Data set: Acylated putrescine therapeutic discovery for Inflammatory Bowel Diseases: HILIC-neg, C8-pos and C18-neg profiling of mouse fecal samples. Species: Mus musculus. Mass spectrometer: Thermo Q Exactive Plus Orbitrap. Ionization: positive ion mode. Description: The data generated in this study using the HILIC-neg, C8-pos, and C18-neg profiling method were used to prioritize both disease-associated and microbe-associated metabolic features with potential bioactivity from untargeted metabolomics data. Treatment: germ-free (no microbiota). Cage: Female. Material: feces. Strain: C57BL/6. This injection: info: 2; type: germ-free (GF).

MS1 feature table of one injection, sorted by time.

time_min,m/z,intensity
7.30,942.195,5.1e5
7.30,756.551,4.8e5
7.30,449.154,4.3e5
7.30,741.541,9.0e5
7.30,571.922,3.5e5
7.31,560.414,4.3e5
7.32,633.807,1.4e6
7.32,409.347,1.2e6
7.32,726.531,9.0e5
7.32,296.219,8.9e5
7.32,741.207,7.4e5
7.32,741.875,5.9e5
7.32,641.214,3.4e5
7.33,442.405,6.6e5
7.33,560.664,5.7e5
7.33,646.427,4.0e5
7.33,630.208,4.0e5
7.34,434.348,9.3e5
7.34,619.201,5.0e5
7.34,629.957,3.9e5
7.34,920.684,3.6e5
7.34,726.866,1.0e6
7.34,549.658,6.1e5
7.34,619.132,1.4e6
7.34,712.525,8.1e5
7.34,941.694,5.2e5
7.34,742.210,3.2e5
7.35,538.401,4.2e5
7.35,711.856,9.9e5
7.35,605.459,5.7e5
7.35,727.534,3.4e5
7.36,919.681,6.1e5
7.36,402.349,3.0e5
7.37,897.668,1.3e6
7.37,549.408,4.2e5
7.37,527.645,4.1e5
7.37,712.190,1.2e6
7.37,538.651,4.6e5
7.37,805.249,4.0e5
7.37,712.859,3.7e5
7.37,819.590,3.3e5
7.38,650.359,9.2e5
7.38,697.849,9.8e5
7.38,494.566,4.1e5
7.38,527.394,3.3e5
7.38,899.172,3.2e5
7.38,898.671,7.1e5
7.39,354.373,3.8e5
7.39,608.466,1.0e6
7.39,608.195,6.0e5
7.39,698.184,4.3e5
7.39,804.580,3.8e5
7.40,898.169,1.3e6
7.40,366.140,6.9e5
7.40,607.944,3.9e5
7.40,663.483,1.5e6
7.40,697.180,1.2e6
7.40,685.465,1.1e6
7.40,566.418,3.8e5
7.41,609.469,3.8e5
7.41,645.473,6.5e5
7.41,586.432,4.8e5
7.41,596.937,4.5e5
7.41,500.431,3.8e5
7.42,682.840,1.6e6
7.42,369.352,9.8e5
7.42,586.182,6.7e5
7.42,789.905,4.6e5
7.43,682.505,1.5e6
7.44,775.229,6.0e5
7.44,597.188,5.3e5
7.44,736.697,4.5e5
7.44,655.725,4.0e5
7.44,650.536,1.1e6
7.44,760.888,9.8e5
7.44,430.404,7.2e5
7.44,575.175,6.7e5
7.44,704.583,5.9e5
7.44,790.574,4.5e5
7.44,992.728,4.0e5
7.44,776.232,3.6e5
7.44,613.483,3.0e5
7.45,667.830,1.6e6
7.45,761.223,6.6e5
7.45,585.931,6.2e5
7.45,775.898,6.1e5
7.45,970.715,5.2e5
7.45,797.717,3.7e5
7.45,1015.243,3.3e5
7.46,653.823,1.4e6
7.46,574.924,5.5e5
7.46,648.520,3.5e5
7.46,653.154,1.7e6
7.46,655.492,1.2e6
7.46,760.554,7.7e5
7.46,631.493,6.2e5
7.46,861.512,3.7e5
7.46,634.427,3.0e5
7.46,1099.710,8.4e5
7.47,564.419,3.4e5
7.48,644.969,3.2e5
7.48,746.547,8.2e5
7.48,677.494,3.0e5
7.49,553.390,9.5e5
7.49,745.878,8.9e5
7.49,553.412,4.5e5
7.49,746.882,3.7e5
7.49,644.467,3.2e5
7.50,653.490,1.7e6
7.50,639.482,5.2e5
7.50,948.702,6.1e5
7.51,624.472,1.8e6
7.51,731.203,1.2e6
7.51,654.157,5.5e5
7.51,564.168,6.9e5
7.51,516.426,3.3e5
7.51,553.162,6.6e5
7.51,657.593,5.6e5
7.51,563.918,5.1e5
7.51,644.718,4.1e5
7.52,638.479,1.8e6
7.52,639.148,1.1e6
7.52,622.705,5.9e5
7.52,633.460,3.7e5
7.52,569.385,8.3e5
7.52,446.420,4.5e5
7.52,809.921,3.4e5
7.52,838.937,3.3e5
7.53,405.373,1.5e6
7.53,574.483,1.5e6
7.53,716.528,1.4e6
7.53,926.688,1.3e6
7.53,402.394,1.3e6
7.53,615.499,1.1e6
7.53,624.807,7.1e5
7.53,395.368,7.0e5
7.53,949.203,6.5e5
7.53,451.376,5.9e5
7.53,633.711,5.6e5
7.53,552.911,4.7e5
7.53,824.262,3.7e5
7.53,748.697,3.5e5
7.53,580.530,3.5e5
7.53,429.394,3.4e5
7.53,526.447,7.2e5
7.53,732.206,4.7e5
7.53,442.405,4.2e5
7.54,444.420,8.4e5
7.54,702.856,5.7e5
7.54,611.448,5.2e5
7.54,622.454,5.0e5
7.54,409.383,1.4e6
7.54,611.699,6.5e5
7.54,541.905,4.8e5
7.54,809.252,4.0e5
7.54,823.927,3.4e5
7.54,625.141,3.3e5
7.54,1038.658,3.3e5
7.55,449.375,7.6e5
7.55,407.350,6.0e5
7.55,427.378,5.3e5
7.55,530.898,4.7e5
7.55,701.852,1.6e6
7.55,927.190,1.2e6
7.55,531.149,4.9e5
7.55,592.421,4.8e5
7.55,542.155,5.9e5
7.56,611.949,5.6e5
7.56,795.245,4.9e5
7.56,612.200,3.1e5
7.56,568.427,1.5e6
7.56,702.521,1.1e6
7.56,567.421,8.9e5
7.56,600.692,7.2e5
7.57,591.418,1.0e6
7.57,653.454,7.2e5
7.57,687.511,1.8e6
7.57,600.943,6.0e5
7.57,681.242,3.2e5
7.58,779.901,5.8e5
7.58,794.577,4.5e5
7.59,688.180,5.8e5
7.59,1021.749,3.4e5
7.60,626.536,1.1e6
7.60,589.685,7.3e5
7.60,589.435,5.2e5
7.60,1000.739,3.0e5
7.61,687.177,1.6e6
7.61,687.846,1.2e6
7.61,578.428,5.7e5
7.61,520.142,3.9e5
7.61,780.236,7.8e5
7.61,641.353,6.0e5
7.61,589.936,5.1e5
7.61,659.228,3.7e5
7.61,519.892,3.6e5
7.61,509.135,3.0e5
7.62,765.560,9.3e5
7.62,673.170,1.4e6
7.62,999.736,4.5e5
7.63,672.501,1.7e6
7.63,409.344,3.8e5
7.64,544.509,1.0e6
7.64,751.219,8.8e5
7.64,765.226,7.9e5
7.64,673.506,5.9e5
7.64,578.930,5.2e5
7.64,648.222,5.2e5
7.64,366.139,4.4e5
7.65,578.679,6.7e5
7.65,387.362,4.6e5
7.65,487.378,3.2e5
7.65,637.466,4.8e5
7.66,383.367,1.2e6
7.66,567.672,7.9e5
7.66,640.587,6.8e5
7.66,395.367,5.5e5
7.66,751.553,5.0e5
7.66,977.722,5.0e5
7.66,610.380,3.7e5
7.66,647.971,3.5e5
7.66,607.493,3.2e5
7.66,567.923,5.5e5
7.66,591.498,4.5e5
7.66,766.229,3.8e5
7.66,579.180,3.0e5
7.67,658.494,1.4e6
7.67,735.875,1.2e6
7.67,750.550,1.1e6
7.67,843.609,3.1e5
7.67,657.826,1.9e6
7.67,658.829,7.0e5
7.67,644.489,3.4e5
7.68,736.209,1.7e6
7.68,978.224,6.6e5
7.68,637.215,6.5e5
7.68,884.543,5.6e5
7.68,828.599,3.6e5
7.68,955.709,1.0e6
7.68,418.425,9.3e5
7.68,572.525,7.8e5
7.68,625.958,5.6e5
7.69,556.666,8.6e5
7.69,401.399,8.4e5
7.69,626.209,7.5e5
7.69,556.415,6.5e5
7.69,556.530,4.8e5
7.69,423.381,1.2e6
7.69,829.267,4.0e5
7.69,843.274,3.2e5
7.70,721.199,1.6e6
7.70,736.878,4.9e5
7.71,545.659,6.5e5
7.71,636.964,4.6e5
7.71,957.214,3.3e5
7.71,813.923,5.2e5
7.71,721.534,1.8e6
7.71,615.202,9.0e5
7.71,415.357,8.9e5
7.71,722.202,7.9e5
7.71,431.352,6.7e5
7.71,534.402,4.7e5
7.71,578.513,4.5e5
7.71,438.347,4.2e5
7.71,447.383,3.7e5
7.71,397.347,3.1e5
7.72,1081.699,1.2e6
7.72,678.508,4.4e5
7.72,684.745,3.4e5
7.72,545.408,7.0e5
7.72,614.951,6.7e5
7.72,814.258,5.8e5
7.72,390.370,3.2e5
7.73,721.868,1.2e6
7.73,604.196,1.0e6
7.73,750.712,8.8e5
7.73,604.446,7.9e5
7.73,1040.673,7.6e5
7.73,847.730,6.1e5
7.73,1051.271,4.4e5
7.73,707.527,7.3e5
7.73,451.334,6.3e5
7.73,523.646,4.2e5
7.73,604.697,3.5e5
7.73,800.252,3.5e5
7.74,545.910,5.2e5
7.74,523.395,3.9e5
7.74,534.653,6.6e5
7.74,785.576,3.7e5
7.74,693.186,3.3e5
7.75,684.996,3.1e5
7.75,706.524,1.7e6
7.75,593.440,6.9e5
7.75,603.945,6.7e5
7.75,662.732,3.9e5
7.75,673.739,3.4e5
7.75,1050.769,3.1e5
7.75,707.193,1.4e6
7.75,593.189,9.2e5
7.75,648.442,5.5e5
7.75,502.446,5.0e5
7.75,662.983,4.1e5
7.75,582.684,3.9e5
7.75,523.897,3.4e5
7.76,770.566,8.5e5
7.76,444.441,8.4e5
7.76,784.573,7.9e5
7.76,427.415,5.3e5
7.76,673.989,3.6e5
7.76,449.396,1.5e6
7.76,592.938,7.9e5
7.76,799.248,6.1e5
7.76,507.402,5.3e5
7.77,1028.756,3.7e5
7.77,651.726,5.9e5
7.77,589.448,4.8e5
7.78,581.932,6.9e5
7.78,1007.746,3.2e5
7.79,770.900,4.5e5
7.79,582.183,8.2e5
7.79,848.615,3.1e5
7.79,1007.244,4.8e5
7.79,651.976,4.6e5
7.79,651.475,3.5e5
7.80,755.556,1.4e6
7.80,769.897,9.3e5
7.80,755.891,9.2e5
7.81,677.173,1.9e6
7.81,657.507,5.4e5
7.81,582.433,6.1e5
7.82,570.925,6.7e5
7.82,985.231,1.0e6
7.82,878.619,7.0e5
7.82,640.719,5.7e5
7.83,755.222,1.1e6
7.83,741.215,1.1e6
7.83,1006.743,5.0e5
7.83,640.970,4.4e5
7.83,278.245,3.8e5
7.83,557.418,3.8e5
7.83,740.567,3.4e5
7.83,409.346,3.2e5
7.83,559.919,6.4e5
7.83,629.963,5.0e5
7.83,833.939,4.4e5
7.83,833.271,3.7e5
7.83,571.176,8.7e5
7.83,663.835,4.1e5
7.84,663.501,1.1e6
7.84,718.582,8.3e5
7.84,449.375,6.1e5
7.84,786.479,5.6e5
7.84,640.468,4.3e5
7.84,460.436,1.5e6
7.84,522.597,1.5e6
7.84,443.409,1.0e6
7.84,984.730,8.5e5
7.84,629.461,5.7e5
7.85,619.207,4.1e5
7.85,552.462,3.5e5
7.85,409.383,7.8e5
7.85,655.491,7.1e5
7.85,549.163,6.8e5
7.85,741.547,5.0e5
7.85,833.605,4.8e5
7.85,630.214,3.2e5
7.86,560.169,7.7e5
7.86,548.912,5.7e5
7.87,581.454,6.6e5
7.87,594.506,5.1e5
7.87,818.595,5.0e5
7.87,819.264,4.4e5
7.87,726.540,1.4e6
7.87,740.546,1.1e6
7.87,651.538,6.9e5
7.87,618.455,6.0e5
7.87,549.413,4.8e5
7.87,537.905,4.4e5
7.87,725.871,1.6e6
7.87,618.706,7.8e5
7.87,738.504,4.1e5
7.88,629.712,7.0e5
7.88,538.156,5.0e5
7.88,653.553,3.1e5
7.88,650.535,1.6e6
7.88,607.699,8.8e5
7.88,572.525,8.6e5
7.88,423.360,5.1e5
7.89,711.864,1.5e6
7.89,401.378,8.9e5
7.89,607.449,8.0e5
7.89,726.874,7.3e5
7.89,617.514,7.3e5
7.89,677.242,4.7e5
7.89,804.254,8.6e5
7.89,818.929,6.7e5
7.89,652.551,5.5e5
7.89,804.923,4.2e5
7.89,688.249,3.0e5
7.90,706.598,9.4e5
